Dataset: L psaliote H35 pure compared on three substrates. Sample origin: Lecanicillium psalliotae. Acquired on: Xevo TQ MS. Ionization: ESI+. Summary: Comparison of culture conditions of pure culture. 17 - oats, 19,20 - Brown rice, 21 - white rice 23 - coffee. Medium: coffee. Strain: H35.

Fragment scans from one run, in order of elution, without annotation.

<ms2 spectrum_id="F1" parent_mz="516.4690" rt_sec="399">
<mz>516.473 486.107 479.351 479.321 477.354 477.333 473.322 443.205 436.159 435.140 271.162 263.255 262.255 251.183 234.083 221.101 166.140 91.054</mz>
<intensity>1000 82 261 67 79 43 35 51 35 30 49 136 920 35 37 30 38 44</intensity>
</ms2>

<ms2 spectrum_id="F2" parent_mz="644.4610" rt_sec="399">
<mz>452.249 379.326 378.325 377.321 331.111 331.094 321.260 307.243 293.224 269.106 268.103 253.198 252.183 251.180 230.047 191.059 189.168 136.063</mz>
<intensity>62 31 213 1000 33 36 54 41 155 102 644 100 34 162 55 38 42 493</intensity>
</ms2>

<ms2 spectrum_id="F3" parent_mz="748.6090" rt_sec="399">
<mz>748.612 732.501 715.413 687.561 678.407 499.389 498.377 487.384 486.382 470.350 469.351 468.373 405.236 397.232 377.316 373.169 323.359 80.047</mz>
<intensity>1000 21 20 16 24 20 91 42 100 17 17 17 31 18 30 32 17 17</intensity>
</ms2>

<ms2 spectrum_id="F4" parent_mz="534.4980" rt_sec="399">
<mz>516.473 495.120 281.270 280.260 263.255 262.254 250.253 233.234 233.221</mz>
<intensity>138 40 74 207 166 1000 111 46 37</intensity>
</ms2>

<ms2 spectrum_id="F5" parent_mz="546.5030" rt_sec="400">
<mz>528.499 528.474 519.382 517.390 510.467 507.353 498.470 482.456 446.278 348.287 313.262 294.290 276.277 276.263 259.231 253.234 252.230 121.105</mz>
<intensity>128 574 151 145 536 269 160 156 244 288 303 132 429 408 145 141 1000 141</intensity>
</ms2>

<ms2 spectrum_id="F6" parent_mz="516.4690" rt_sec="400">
<mz>516.477 479.354 479.329 388.130 264.264 263.255 262.253 245.226 244.145 167.090</mz>
<intensity>861 207 71 54 42 231 1000 34 31 53</intensity>
</ms2>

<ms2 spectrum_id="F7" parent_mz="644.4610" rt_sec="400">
<mz>627.277 626.465 606.355 562.405 378.324 377.318 293.223 269.100 268.195 268.101 253.193 252.179 251.181 230.042 157.097 150.134 136.062 125.132</mz>
<intensity>57 43 48 47 403 989 107 65 44 828 139 58 185 114 45 50 1000 82</intensity>
</ms2>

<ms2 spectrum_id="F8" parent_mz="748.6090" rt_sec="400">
<mz>748.610 720.400 714.528 657.410 568.463 536.253 498.393 498.379 486.378 483.335 480.363 477.363 468.365 377.303 376.140 323.196 236.143 206.085</mz>
<intensity>1000 39 45 37 30 45 38 89 129 29 29 29 28 39 31 35 43 39</intensity>
</ms2>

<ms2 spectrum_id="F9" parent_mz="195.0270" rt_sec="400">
<mz>182.099 181.110 181.097 180.092 179.088 169.130 169.100 168.088 166.082 156.091 155.085 141.069 139.070 138.065 113.972</mz>
<intensity>43 37 32 65 44 43 44 39 35 37 50 33 142 1000 66</intensity>
</ms2>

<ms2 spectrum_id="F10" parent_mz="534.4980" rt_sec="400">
<mz>517.480 516.480 348.279 281.263 280.260 263.256 262.251 250.252 245.227 233.228 121.104 80.043</mz>
<intensity>33 158 43 55 128 222 1000 74 44 47 57 31</intensity>
</ms2>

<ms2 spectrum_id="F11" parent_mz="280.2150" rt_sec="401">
<mz>264.241 263.231 262.253 245.229 243.258 242.282 236.234 235.109 223.131 205.191 202.046 201.047 185.096 170.150 133.098 129.081 128.109 97.104</mz>
<intensity>117 305 216 1000 148 81 96 133 135 81 222 694 206 79 251 182 198 79</intensity>
</ms2>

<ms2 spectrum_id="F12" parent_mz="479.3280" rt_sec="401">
<mz>463.293 454.331 450.242 439.247 437.224 402.321 397.179 379.297 379.195 371.247 371.229 322.183 321.146 307.242 250.171 195.131 137.137 130.158</mz>
<intensity>468 559 610 442 1000 711 480 584 480 479 425 507 429 468 663 416 597 403</intensity>
</ms2>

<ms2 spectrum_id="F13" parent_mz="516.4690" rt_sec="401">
<mz>498.345 479.355 479.304 475.324 474.308 461.338 415.280 263.256 262.254 160.070</mz>
<intensity>42 219 78 53 91 32 44 340 1000 33</intensity>
</ms2>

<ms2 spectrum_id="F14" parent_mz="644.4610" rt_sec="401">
<mz>644.461 626.410 606.034 477.342 378.330 378.309 377.322 293.224 269.105 268.104 253.195 252.194 251.184 137.062 136.063 125.136 85.025 83.090</mz>
<intensity>221 70 105 81 185 200 1000 281 126 780 80 91 100 91 769 75 86 63</intensity>
</ms2>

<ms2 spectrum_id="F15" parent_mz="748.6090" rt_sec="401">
<mz>748.610 736.073 718.527 718.059 710.486 674.529 593.866 579.537 498.379 487.383 486.381 484.361 480.362 470.352 444.925 377.320 354.107 236.146</mz>
<intensity>1000 36 44 33 30 36 31 65 134 59 202 42 35 97 31 84 29 33</intensity>
</ms2>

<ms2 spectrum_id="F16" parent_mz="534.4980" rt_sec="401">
<mz>517.476 516.471 495.323 495.299 494.334 493.331 493.306 463.288 461.297 282.276 280.262 263.255 262.253 251.253 250.252 245.224 162.096 95.086</mz>
<intensity>45 102 56 46 36 81 34 75 73 34 174 230 1000 41 92 62 36 42</intensity>
</ms2>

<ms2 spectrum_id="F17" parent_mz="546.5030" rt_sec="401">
<mz>528.490 510.467 509.308 507.321 507.267 498.462 483.465 476.173 472.296 358.152 346.188 317.156 277.271 276.271 252.081 217.206 149.135 135.116</mz>
<intensity>482 640 717 301 281 360 268 262 274 555 634 482 250 1000 287 256 323 317</intensity>
</ms2>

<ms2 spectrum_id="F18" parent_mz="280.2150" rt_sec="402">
<mz>268.175 264.244 263.328 263.239 245.224 242.240 225.115 223.144 218.113 210.087 208.128 202.047 201.047 161.137 156.140 135.124 123.119 67.055</mz>
<intensity>222 196 205 780 1000 690 218 245 240 245 164 200 990 511 160 434 240 320</intensity>
</ms2>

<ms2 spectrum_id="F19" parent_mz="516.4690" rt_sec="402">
<mz>516.476 488.303 483.343 479.353 479.304 476.290 474.324 263.257 262.252 245.223 206.086 194.032 160.073</mz>
<intensity>725 33 31 140 68 41 52 128 1000 34 38 33 55</intensity>
</ms2>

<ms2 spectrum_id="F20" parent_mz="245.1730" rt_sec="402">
<mz>216.196 209.124 202.093 193.101 189.165 187.079 184.115 175.144 163.141 161.130 150.066 147.120 138.132 128.062 119.090 105.067 81.070 67.054</mz>
<intensity>278 1000 423 485 433 402 278 804 350 439 309 918 473 402 371 485 320 258</intensity>
</ms2>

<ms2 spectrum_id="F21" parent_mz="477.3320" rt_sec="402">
<mz>477.332 449.374 446.315 445.311 402.333 401.317 333.179 321.191 320.173 319.171 309.257 275.175 263.178 260.144 245.137 227.104 219.122 183.118</mz>
<intensity>829 213 201 600 203 903 168 219 183 1000 374 446 159 183 155 275 211 262</intensity>
</ms2>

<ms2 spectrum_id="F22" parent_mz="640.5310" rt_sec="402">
<mz>623.376 455.296 395.980 377.315 376.299 362.271 268.275 268.108 263.243 251.174 248.090 245.080 233.080 213.066 189.124 137.057 136.064 131.087</mz>
<intensity>241 311 365 865 247 247 360 387 252 311 467 1000 241 494 274 290 438 483</intensity>
</ms2>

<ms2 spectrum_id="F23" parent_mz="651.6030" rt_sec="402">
<mz>620.546 619.528 493.391 477.394 369.309 353.301 340.288 339.289 338.266 337.269 289.150 276.075 265.243 262.260 211.178 183.116 177.170 109.100</mz>
<intensity>526 344 190 219 180 194 322 1000 308 243 181 237 513 219 246 271 431 240</intensity>
</ms2>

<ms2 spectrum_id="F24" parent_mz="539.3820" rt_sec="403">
<mz>522.516 510.378 499.250 424.337 381.371 378.305 284.292 267.289 266.285 265.149 261.134 260.137 231.070 227.146 175.073 161.087 156.072 121.102</mz>
<intensity>463 609 711 621 350 350 587 587 1000 564 361 542 925 542 395 495 372 350</intensity>
</ms2>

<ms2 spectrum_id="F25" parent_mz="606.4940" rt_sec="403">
<mz>606.493 578.330 576.278 572.360 565.306 565.290 515.393 499.407 446.245 377.323 334.266 304.077 279.199 270.113 269.116 267.115 229.040 184.119</mz>
<intensity>1000 249 182 137 262 129 346 127 127 153 131 203 219 134 124 288 148 197</intensity>
</ms2>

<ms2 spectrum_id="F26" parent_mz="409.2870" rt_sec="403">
<mz>397.790 393.291 392.306 391.301 390.237 376.317 367.351 349.278 285.183 267.169 257.229 251.218 241.090 215.184 213.133 195.107 179.092 123.077</mz>
<intensity>585 452 447 532 660 596 543 447 404 458 458 671 585 564 447 458 1000 777</intensity>
</ms2>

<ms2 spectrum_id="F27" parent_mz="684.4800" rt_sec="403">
<mz>684.490 665.442 604.337 583.354 583.322 566.372 541.383 531.338 428.252 377.328 377.309 335.278 310.112 309.114 308.110 293.219 291.090 290.121</mz>
<intensity>139 197 149 241 175 143 130 162 256 240 397 216 600 187 1000 260 168 152</intensity>
</ms2>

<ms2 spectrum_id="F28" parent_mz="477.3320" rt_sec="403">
<mz>477.335 461.328 446.311 445.310 403.261 402.324 401.319 359.278 347.271 345.255 321.184 319.171 309.256 277.187 275.180 227.107 207.117 183.117</mz>
<intensity>1000 141 252 482 194 446 721 112 235 106 110 668 278 180 294 140 100 201</intensity>
</ms2>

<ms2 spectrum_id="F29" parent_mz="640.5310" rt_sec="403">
<mz>622.388 610.396 609.391 600.455 599.200 567.184 534.267 477.312 440.287 428.241 362.295 362.265 336.251 293.213 267.190 213.061 195.058 167.058</mz>
<intensity>299 318 669 253 520 955 279 370 967 1000 306 506 286 257 373 351 356 273</intensity>
</ms2>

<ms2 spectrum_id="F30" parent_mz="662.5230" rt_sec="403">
<mz>644.463 625.315 617.286 608.400 607.398 607.371 553.324 551.344 551.329 539.139 495.270 446.357 389.242 368.308 284.104 267.071 262.907 160.074</mz>
<intensity>465 405 448 535 721 400 293 327 973 535 606 398 1000 362 664 362 448 345</intensity>
</ms2>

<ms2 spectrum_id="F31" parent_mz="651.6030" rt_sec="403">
<mz>636.581 633.540 620.404 619.522 601.524 493.384 378.310 377.327 377.301 376.293 369.309 355.290 340.290 339.291 277.090 276.084 263.235 177.160</mz>
<intensity>232 361 184 325 190 225 283 407 402 312 327 327 266 1000 193 636 324 231</intensity>
</ms2>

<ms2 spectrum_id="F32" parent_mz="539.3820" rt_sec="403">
<mz>525.401 523.525 523.427 492.356 366.327 336.176 284.293 266.285 260.247 260.136 257.273 256.257 242.170 219.141 218.088 191.085 169.050 118.059</mz>
<intensity>775 208 334 252 584 199 584 403 319 1000 695 217 443 266 398 208 208 217</intensity>
</ms2>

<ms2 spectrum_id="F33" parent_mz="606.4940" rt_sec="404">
<mz>589.351 569.384 566.342 549.371 476.062 473.203 471.336 439.298 417.337 378.317 377.316 309.107 263.255 212.123 210.167 201.137 195.120 145.099</mz>
<intensity>1000 686 408 523 442 779 453 581 547 442 774 488 558 709 523 395 419 791</intensity>
</ms2>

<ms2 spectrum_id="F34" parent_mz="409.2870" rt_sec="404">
<mz>393.291 392.292 391.303 381.308 381.163 373.280 309.193 285.187 284.174 255.169 241.153 213.126 191.100 185.121 157.100 135.117 105.071 83.086</mz>
<intensity>424 368 1000 489 571 368 415 350 626 396 415 719 544 516 356 562 608 544</intensity>
</ms2>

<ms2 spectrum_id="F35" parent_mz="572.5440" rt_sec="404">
<mz>554.515 545.199 536.494 488.379 450.194 419.209 385.343 384.328 300.287 295.165 292.164 291.154 283.275 282.273 265.249 264.274 263.110 224.240</mz>
<intensity>1000 298 185 198 172 454 302 306 260 256 559 332 326 441 214 202 193 311</intensity>
</ms2>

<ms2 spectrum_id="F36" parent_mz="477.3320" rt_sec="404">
<mz>477.333 462.379 461.203 445.308 427.303 402.332 401.328 401.300 359.271 321.177 319.172 309.258 275.180 249.159 235.150 227.105 221.147 219.119</mz>
<intensity>1000 80 101 274 100 127 285 174 70 63 266 108 177 134 157 91 63 78</intensity>
</ms2>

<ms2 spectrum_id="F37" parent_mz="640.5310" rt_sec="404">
<mz>611.346 600.436 599.433 595.198 581.357 540.741 451.314 377.317 368.142 360.247 288.123 264.241 248.081 245.077 231.999 222.069 213.070 187.116</mz>
<intensity>390 314 301 369 431 287 335 533 287 308 273 301 458 560 260 403 1000 267</intensity>
</ms2>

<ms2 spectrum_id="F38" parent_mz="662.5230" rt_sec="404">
<mz>646.638 644.475 608.391 607.398 551.335 551.317 524.308 518.343 496.262 378.313 375.170 365.200 323.200 253.169 249.137 201.127 181.017 160.072</mz>
<intensity>508 1000 523 966 792 637 800 523 616 600 462 600 646 462 862 462 893 569</intensity>
</ms2>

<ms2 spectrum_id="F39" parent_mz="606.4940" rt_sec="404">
<mz>590.876 590.556 590.508 589.419 566.348 566.299 556.392 554.368 332.274 326.316 315.187 315.076 309.258 293.209 220.173 160.075 133.102 121.108</mz>
<intensity>375 337 442 433 471 442 394 558 1000 375 365 433 423 587 365 605 337 356</intensity>
</ms2>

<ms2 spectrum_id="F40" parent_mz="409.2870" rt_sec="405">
<mz>392.296 378.132 370.164 366.070 353.246 352.118 320.219 311.236 283.163 267.137 264.150 248.920 237.165 211.112 161.106 138.061 122.106 107.089</mz>
<intensity>414 602 328 367 320 344 391 594 363 352 477 437 359 430 1000 602 352 398</intensity>
</ms2>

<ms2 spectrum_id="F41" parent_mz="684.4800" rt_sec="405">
<mz>684.475 682.474 668.430 667.427 654.427 652.374 621.370 478.392 377.327 328.082 310.125 308.111 308.086 293.228 253.201 251.180 151.046 136.062</mz>
<intensity>285 289 274 379 223 543 211 391 293 272 250 1000 448 223 320 273 383 223</intensity>
</ms2>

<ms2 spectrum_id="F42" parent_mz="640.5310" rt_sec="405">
<mz>624.452 597.877 580.347 507.234 497.234 389.181 362.270 362.166 360.182 309.137 284.128 265.025 264.060 245.074 214.070 213.067 195.056 136.060</mz>
<intensity>351 233 183 194 176 201 154 143 265 151 151 438 154 262 285 1000 262 265</intensity>
</ms2>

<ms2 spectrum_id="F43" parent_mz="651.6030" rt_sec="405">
<mz>620.528 619.547 619.520 617.252 377.319 372.151 369.291 341.022 339.291 337.279 293.220 276.086 265.253 253.200 251.184 245.225 133.103 109.106</mz>
<intensity>176 157 315 122 547 176 137 127 618 298 131 1000 135 117 246 225 150 118</intensity>
</ms2>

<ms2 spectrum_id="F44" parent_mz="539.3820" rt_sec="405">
<mz>523.387 522.529 521.393 521.358 500.305 480.355 429.255 419.262 340.310 338.309 284.296 284.280 261.144 260.137 198.095 167.035 159.068 83.083</mz>
<intensity>478 838 533 947 551 399 449 312 296 558 299 317 399 754 1000 391 326 377</intensity>
</ms2>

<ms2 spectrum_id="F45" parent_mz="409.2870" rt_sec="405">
<mz>395.325 395.114 383.327 362.131 353.157 350.095 335.273 321.216 293.122 292.259 280.201 266.207 254.208 239.175 149.072 146.108 123.120 69.072</mz>
<intensity>347 309 425 795 457 433 323 291 551 307 386 323 421 370 1000 425 512 386</intensity>
</ms2>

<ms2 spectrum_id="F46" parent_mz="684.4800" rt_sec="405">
<mz>682.483 667.424 665.451 652.396 652.294 603.347 562.363 527.348 527.332 484.275 461.230 377.315 317.090 309.109 308.107 307.208 282.096 237.153</mz>
<intensity>182 459 248 917 167 320 592 183 180 205 287 803 167 158 1000 373 210 148</intensity>
</ms2>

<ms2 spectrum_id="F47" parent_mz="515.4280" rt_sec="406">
<mz>515.422 499.403 498.401 497.410 161.079 160.077</mz>
<intensity>332 31 112 102 117 1000</intensity>
</ms2>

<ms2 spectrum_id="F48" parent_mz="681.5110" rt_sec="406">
<mz>663.620 663.472 663.438 662.609 648.453 640.378 633.405 485.383 395.371 377.327 308.107 300.285 285.149 280.266 280.255 263.247 204.083 145.065</mz>
<intensity>994 718 524 704 786 623 819 764 502 622 1000 601 928 714 545 928 557 644</intensity>
</ms2>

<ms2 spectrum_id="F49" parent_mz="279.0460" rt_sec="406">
<mz>264.154 261.223 253.176 246.102 245.216 235.146 225.160 215.107 202.051 201.046 196.174 196.093 183.121 154.848 149.140 148.121 133.105 133.094</mz>
<intensity>114 188 111 85 138 90 93 74 154 1000 77 64 93 88 325 141 83 86</intensity>
</ms2>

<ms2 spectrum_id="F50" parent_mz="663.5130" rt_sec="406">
<mz>647.467 644.403 607.377 563.397 552.331 551.334 515.380 495.295 495.262 425.210 421.253 351.218 316.139 291.056 262.255 257.114 256.117 140.121</mz>
<intensity>619 321 803 540 363 348 357 478 1000 293 348 522 302 467 550 312 330 339</intensity>
</ms2>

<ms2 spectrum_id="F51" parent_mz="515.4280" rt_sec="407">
<mz>515.420 499.399 498.397 497.411 177.103 161.079 160.076</mz>
<intensity>398 32 119 101 32 105 1000</intensity>
</ms2>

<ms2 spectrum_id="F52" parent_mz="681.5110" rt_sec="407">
<mz>666.418 665.432 664.756 664.435 663.633 663.599 663.453 662.592 622.538 610.392 413.262 377.326 355.244 308.109 291.217 280.272 280.255 140.075</mz>
<intensity>292 758 359 437 469 278 464 765 499 492 601 663 343 1000 460 333 273 374</intensity>
</ms2>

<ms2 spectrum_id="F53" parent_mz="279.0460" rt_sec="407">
<mz>267.100 264.062 253.191 253.151 242.249 239.075 210.140 209.128 202.043 201.048 163.146 157.097 145.067 142.084 135.115 131.079 109.098 108.090</mz>
<intensity>132 81 65 120 93 60 63 84 108 1000 84 60 66 84 114 72 290 90</intensity>
</ms2>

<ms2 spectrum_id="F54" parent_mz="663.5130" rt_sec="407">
<mz>646.386 608.393 603.307 578.336 543.297 518.317 497.383 495.261 493.289 448.251 447.310 348.114 337.266 318.235 280.262 280.153 271.070 189.123</mz>
<intensity>594 1000 462 321 349 368 575 956 396 340 330 434 330 377 377 538 368 302</intensity>
</ms2>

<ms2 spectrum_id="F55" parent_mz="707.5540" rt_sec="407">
<mz>707.555 693.463 691.445 671.827 650.200 539.430 528.494 446.343 377.329 348.297 332.142 294.280 285.166 276.272 270.091 127.073 96.080 70.026</mz>
<intensity>1000 215 279 127 221 221 232 227 343 227 481 221 127 221 122 160 182 376</intensity>
</ms2>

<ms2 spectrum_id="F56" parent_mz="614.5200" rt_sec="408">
<mz>597.505 539.455 477.355 474.243 456.190 415.265 415.243 405.328 403.325 262.226 260.093 240.071 199.146 181.095 147.117 133.094 133.082 89.060</mz>
<intensity>435 630 491 464 482 510 616 426 361 714 473 397 862 361 408 1000 666 361</intensity>
</ms2>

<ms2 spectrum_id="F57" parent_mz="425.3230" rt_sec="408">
<mz>408.339 407.331 394.319 393.318 353.286 302.218 301.216 299.200 281.188 269.192 205.119 187.114 175.113 173.098 147.119 113.061 107.083 85.065</mz>
<intensity>122 263 111 250 148 241 1000 146 62 174 157 97 60 331 69 113 97 91</intensity>
</ms2>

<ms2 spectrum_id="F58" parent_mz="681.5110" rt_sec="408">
<mz>664.613 663.605 663.450 662.619 662.575 568.383 549.314 527.359 398.155 391.232 308.064 302.144 269.213 263.229 262.251 251.172 197.136 156.135</mz>
<intensity>494 1000 853 940 622 493 888 379 560 440 595 819 422 405 501 560 457 336</intensity>
</ms2>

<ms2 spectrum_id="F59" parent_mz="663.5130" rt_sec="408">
<mz>617.581 608.397 607.383 553.161 551.328 523.308 517.072 496.277 495.270 369.178 366.117 313.301 310.146 305.173 290.096 270.079 202.035 97.097</mz>
<intensity>405 405 871 429 1000 417 822 442 516 381 883 405 822 724 626 687 516 381</intensity>
</ms2>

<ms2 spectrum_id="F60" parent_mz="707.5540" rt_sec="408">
<mz>705.545 692.460 692.409 691.446 676.575 668.412 667.481 608.374 578.363 561.353 528.465 452.343 433.171 279.234 231.086 210.106 172.100 142.061</mz>
<intensity>601 291 634 424 1000 215 215 367 323 772 532 260 297 260 291 209 361 222</intensity>
</ms2>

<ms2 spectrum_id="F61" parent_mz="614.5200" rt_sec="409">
<mz>585.432 573.382 516.180 508.430 416.246 376.307 335.173 334.222 333.243 333.205 275.100 261.228 195.096 177.111 172.139 147.103 133.086 89.058</mz>
<intensity>402 922 520 638 673 378 969 402 756 390 461 496 390 532 579 390 1000 589</intensity>
</ms2>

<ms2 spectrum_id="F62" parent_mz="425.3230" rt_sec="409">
<mz>408.336 407.331 394.313 393.316 353.284 302.220 301.217 299.195 269.191 251.182 241.193 205.121 187.153 187.112 173.097 157.096 145.100 113.060</mz>
<intensity>88 266 79 219 108 248 1000 51 183 58 60 64 82 155 236 59 97 124</intensity>
</ms2>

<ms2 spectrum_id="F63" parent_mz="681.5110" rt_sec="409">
<mz>667.442 665.441 664.611 664.458 663.622 663.593 663.471 662.615 662.588 635.454 633.752 584.376 527.362 377.314 351.133 298.268 280.266 263.260</mz>
<intensity>488 415 555 500 892 725 395 786 399 407 401 605 878 1000 451 833 574 395</intensity>
</ms2>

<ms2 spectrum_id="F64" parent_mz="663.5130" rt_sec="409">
<mz>646.629 607.392 568.373 554.506 552.340 551.347 551.327 495.269 495.247 383.339 358.206 328.207 285.120 280.274 263.157 261.223 260.134 149.060</mz>
<intensity>633 595 1000 756 791 465 808 652 699 595 529 435 548 630 624 444 576 454</intensity>
</ms2>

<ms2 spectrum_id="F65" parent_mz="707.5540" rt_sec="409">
<mz>707.560 691.445 689.603 689.510 688.496 665.448 659.616 627.413 608.362 607.361 489.860 453.300 440.298 359.074 346.182 300.287 294.182 225.117</mz>
<intensity>447 486 1000 505 419 352 761 362 737 343 619 371 524 314 371 533 286 533</intensity>
</ms2>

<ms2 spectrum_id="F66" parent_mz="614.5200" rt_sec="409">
<mz>598.384 539.395 455.388 415.252 397.166 343.360 339.289 325.278 322.256 318.149 248.098 240.068 178.173 177.108 147.081 133.091 109.104 89.061</mz>
<intensity>350 734 266 1000 378 336 406 343 273 427 259 832 245 322 322 357 238 364</intensity>
</ms2>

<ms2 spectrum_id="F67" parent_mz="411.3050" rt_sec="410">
<mz>393.310 357.197 353.283 342.255 325.212 287.202 285.185 269.190 267.178 251.176 239.178 215.154 215.138 205.116 191.108 171.117 135.083 107.087</mz>
<intensity>193 232 389 178 142 1000 520 318 142 410 347 161 141 160 329 169 223 153</intensity>
</ms2>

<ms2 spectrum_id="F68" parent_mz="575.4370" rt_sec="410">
<mz>562.314 551.436 547.220 546.375 537.471 537.370 537.349 536.352 536.325 535.539 535.333 532.406 451.268 409.087 359.121 314.275 261.222 135.086</mz>
<intensity>133 52 98 66 113 94 151 108 292 152 1000 147 84 72 51 52 56 49</intensity>
</ms2>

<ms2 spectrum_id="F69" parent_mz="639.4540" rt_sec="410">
<mz>639.452 603.399 593.441 575.411 536.281 378.324 377.318 361.221 345.207 322.271 247.123 214.070 214.051 213.067 195.056 195.047 175.149 167.060</mz>
<intensity>89 33 116 32 45 38 87 55 66 61 63 141 31 1000 368 187 34 280</intensity>
</ms2>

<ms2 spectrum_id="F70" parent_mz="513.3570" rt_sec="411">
<mz>513.359 497.374 496.369 495.350 461.361 459.288 458.310 458.286 457.292 457.257 401.240 401.195 345.160 342.243 232.004 161.080 160.074 109.064</mz>
<intensity>189 48 126 72 67 75 61 203 1000 213 55 75 53 81 66 86 460 46</intensity>
</ms2>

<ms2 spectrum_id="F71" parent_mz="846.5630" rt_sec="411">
<mz>830.485 471.145 470.139 469.135 442.331 436.199 423.225 413.142 378.329 377.325 377.313 312.061 251.177 232.174 229.053 208.057 207.084 165.081</mz>
<intensity>37 245 1000 73 50 57 165 273 39 153 64 90 75 44 77 47 76 83</intensity>
</ms2>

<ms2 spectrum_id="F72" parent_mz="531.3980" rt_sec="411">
<mz>515.357 513.355 504.216 493.343 493.287 492.356 489.321 489.292 488.155 407.237 403.199 363.196 313.209 254.106 251.222 237.153 235.097 71.035</mz>
<intensity>217 191 309 395 362 211 1000 178 289 243 283 237 184 171 237 861 500 355</intensity>
</ms2>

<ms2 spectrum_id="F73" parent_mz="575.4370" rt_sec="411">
<mz>558.468 546.387 537.392 537.342 537.276 536.338 535.331 534.348 530.347 514.316 485.293 461.425 435.212 395.164 333.224 290.156 195.068 147.068</mz>
<intensity>140 160 164 400 188 652 1000 348 96 112 104 120 116 132 264 160 256 180</intensity>
</ms2>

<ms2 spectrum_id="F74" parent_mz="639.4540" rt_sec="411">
<mz>599.379 586.392 579.360 427.367 377.338 303.237 291.194 288.193 253.192 247.307 213.066 207.070 196.057 195.057 185.073 167.060</mz>
<intensity>49 57 74 41 36 49 36 32 67 36 1000 31 41 258 43 186</intensity>
</ms2>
